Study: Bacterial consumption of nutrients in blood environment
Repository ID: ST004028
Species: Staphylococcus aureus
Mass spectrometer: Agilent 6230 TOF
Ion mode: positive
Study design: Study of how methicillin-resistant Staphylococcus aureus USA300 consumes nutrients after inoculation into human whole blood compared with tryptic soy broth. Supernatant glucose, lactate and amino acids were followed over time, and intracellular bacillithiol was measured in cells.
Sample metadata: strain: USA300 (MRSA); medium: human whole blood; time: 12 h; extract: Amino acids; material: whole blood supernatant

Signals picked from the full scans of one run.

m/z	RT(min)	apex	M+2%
175.032	22.12	6.6e3	-
167.076	22.14	2.0e4	-
192.081	22.14	1.0e4	-
399.243	22.14	7.5e3	-
263.182	22.14	6.5e3	-
223.103	22.16	2.0e4	-
315.030	22.16	8.3e3	-
209.186	22.16	7.4e3	-
115.048	22.17	3.1e4	-
234.113	22.17	1.4e4	-
233.083	22.17	1.4e4	-
297.152	22.17	1.1e4	-
315.024	22.17	7.9e3	-
278.203	22.19	2.0e4	-
150.124	22.19	1.1e4	-
189.059	22.19	7.2e3	-
258.171	22.19	6.5e3	-
270.118	22.21	1.1e4	-
218.149	22.21	6.9e3	-
159.006	22.22	1.4e4	-
279.125	22.22	1.3e4	-
323.157	22.22	9.3e3	-
273.165	22.22	6.7e3	-
147.005	22.22	6.5e3	-
273.084	22.24	8.9e3	-
133.560	22.24	6.8e3	-
264.108	22.26	6.6e3	-
213.103	22.27	1.7e4	-
104.105	22.27	1.4e4	-
297.157	22.27	1.2e4	-
266.113	22.27	7.0e3	-
134.085	22.29	2.2e4	-
192.085	22.29	9.7e3	-
276.213	22.29	6.5e3	-
337.055	22.31	1.1e4	-
192.078	22.31	1.1e4	-
240.128	22.31	8.6e3	-
352.954	22.31	8.3e3	-
276.091	22.31	8.0e3	-
205.059	22.32	1.5e4	-
200.033	22.32	1.4e4	-
351.182	22.32	6.4e3	-
232.102	22.34	1.3e4	-
279.127	22.34	1.3e4	-
292.146	22.34	6.9e3	-
327.075	22.36	1.1e4	-
316.982	22.39	6.9e3	-
302.970	22.41	8.8e3	-
232.151	22.41	8.3e3	-
399.244	22.41	7.9e3	-
104.059	22.41	7.5e3	-
246.125	22.42	1.3e4	-
213.101	22.44	1.6e4	-
305.117	22.44	1.3e4	-
273.080	22.44	9.1e3	-
115.080	22.46	1.4e4	-
224.106	22.46	7.1e3	-
159.079	22.46	6.9e3	-
351.171	22.46	6.6e3	-
290.123	22.46	6.5e3	-
171.090	22.49	1.8e4	-
159.007	22.49	1.6e4	-
235.118	22.49	1.5e4	-
200.006	22.49	1.4e4	-
142.070	22.49	1.0e4	-
56.974	22.49	9.7e3	-
113.048	22.49	9.0e3	-
232.108	22.51	1.4e4	-
272.105	22.51	1.0e4	-
172.088	22.51	9.9e3	-
158.009	22.51	8.0e3	-
270.114	22.52	1.5e4	-
127.069	22.54	3.1e4	-
297.159	22.54	1.3e4	-
212.105	22.54	9.0e3	-
254.116	22.57	1.0e4	-
272.100	22.57	9.4e3	-
219.137	22.57	7.4e3	-
362.979	22.57	6.9e3	-
127.031	22.59	3.4e4	-
278.145	22.59	1.0e4	-
316.977	22.59	7.0e3	-
228.098	22.61	2.7e4	-
277.131	22.61	1.1e4	-
278.205	22.62	1.8e4	-
313.161	22.62	1.0e4	-
276.088	22.62	8.0e3	-
209.184	22.62	8.0e3	-
216.087	22.64	8.3e3	-
295.206	22.66	2.2e4	-
262.097	22.66	1.3e4	-
216.093	22.67	8.0e3	-
272.103	22.69	9.3e3	-
175.032	22.69	7.4e3	-
287.093	22.72	1.3e4	-
192.079	22.72	1.1e4	-
293.136	22.74	2.7e4	-
315.026	22.74	8.5e3	-
127.046	22.76	3.2e4	-
248.083	22.76	1.3e4	-
279.212	22.76	6.5e3	-
210.105	22.77	2.5e4	-
224.109	22.77	7.4e3	-
236.118	22.81	1.1e4	-
232.151	22.81	7.9e3	-
412.963	22.81	7.0e3	-
210.102	22.84	2.1e4	-
280.160	22.84	1.0e4	-
158.009	22.84	7.3e3	-
292.147	22.84	6.9e3	-
302.972	22.86	7.6e3	-
76.034	22.87	1.6e4	-
270.115	22.87	1.5e4	-
179.541	22.87	9.2e3	-
171.087	22.89	1.6e4	-
212.110	22.89	7.7e3	-
77.509	22.89	6.7e3	-
235.118	22.91	1.5e4	-
233.085	22.91	1.5e4	-
248.092	22.91	1.2e4	-
219.129	22.91	8.2e3	-
176.044	22.91	7.9e3	-
315.024	22.94	8.5e3	-
266.112	22.94	7.1e3	-
319.139	22.96	9.3e3	-
224.108	22.96	7.5e3	-
216.084	22.97	7.6e3	-
234.115	22.99	1.3e4	-
277.125	22.99	1.1e4	-
352.957	22.99	7.4e3	-
273.164	22.99	6.7e3	-
297.157	23.01	1.3e4	-
175.033	23.01	7.0e3	-
104.058	23.01	6.6e3	-
212.103	23.02	8.4e3	-
399.246	23.02	7.9e3	-
219.123	23.02	7.0e3	-
322.188	23.04	1.9e4	-
250.176	23.04	6.5e3	-
281.138	23.06	1.3e4	-
199.128	23.07	1.0e4	-
273.083	23.07	8.6e3	-
159.078	23.07	6.7e3	-
235.124	23.09	1.6e4	-
262.096	23.09	1.2e4	-
229.054	23.11	1.5e4	-
232.151	23.11	7.7e3	-
293.135	23.12	2.8e4	-
172.089	23.14	1.0e4	-
302.972	23.14	7.9e3	-
233.080	23.16	1.5e4	-
159.012	23.16	1.4e4	-
246.123	23.16	1.3e4	-
305.118	23.16	1.3e4	-
327.146	23.16	1.2e4	-
276.091	23.16	8.5e3	-
323.160	23.17	1.0e4	-
520.342	23.17	6.8e3	-
249.108	23.19	2.1e4	-
278.204	23.19	1.9e4	-
337.057	23.19	9.6e3	-
175.055	23.19	6.6e3	-
307.129	23.21	1.3e4	-
280.152	23.21	1.0e4	-
315.032	23.21	8.6e3	-
276.087	23.21	7.8e3	-
192.083	23.22	1.1e4	-
323.155	23.22	9.8e3	-
279.212	23.22	6.4e3	-
224.107	23.24	8.1e3	-
218.147	23.24	6.8e3	-
263.179	23.24	6.6e3	-
270.113	23.27	1.4e4	-
262.100	23.27	1.2e4	-
254.120	23.27	9.3e3	-
322.183	23.29	1.8e4	-
115.080	23.29	1.5e4	-
127.031	23.31	3.6e4	-
200.031	23.31	1.3e4	-
305.121	23.31	1.3e4	-
337.052	23.31	9.5e3	-
315.024	23.31	8.0e3	-
133.559	23.32	8.0e3	-
266.114	23.32	7.3e3	-
399.240	23.32	7.3e3	-
158.011	23.32	7.2e3	-
252.991	23.34	7.0e3	-
309.143	23.36	1.6e4	-
216.085	23.36	8.8e3	-
212.106	23.37	8.8e3	-
232.151	23.37	8.5e3	-
175.033	23.37	7.4e3	-
321.140	23.37	6.5e3	-
279.132	23.39	1.4e4	-
277.127	23.39	1.1e4	-
272.104	23.39	1.0e4	-
150.572	23.39	6.6e3	-
233.082	23.40	1.4e4	-
234.116	23.40	1.3e4	-
276.088	23.40	8.2e3	-
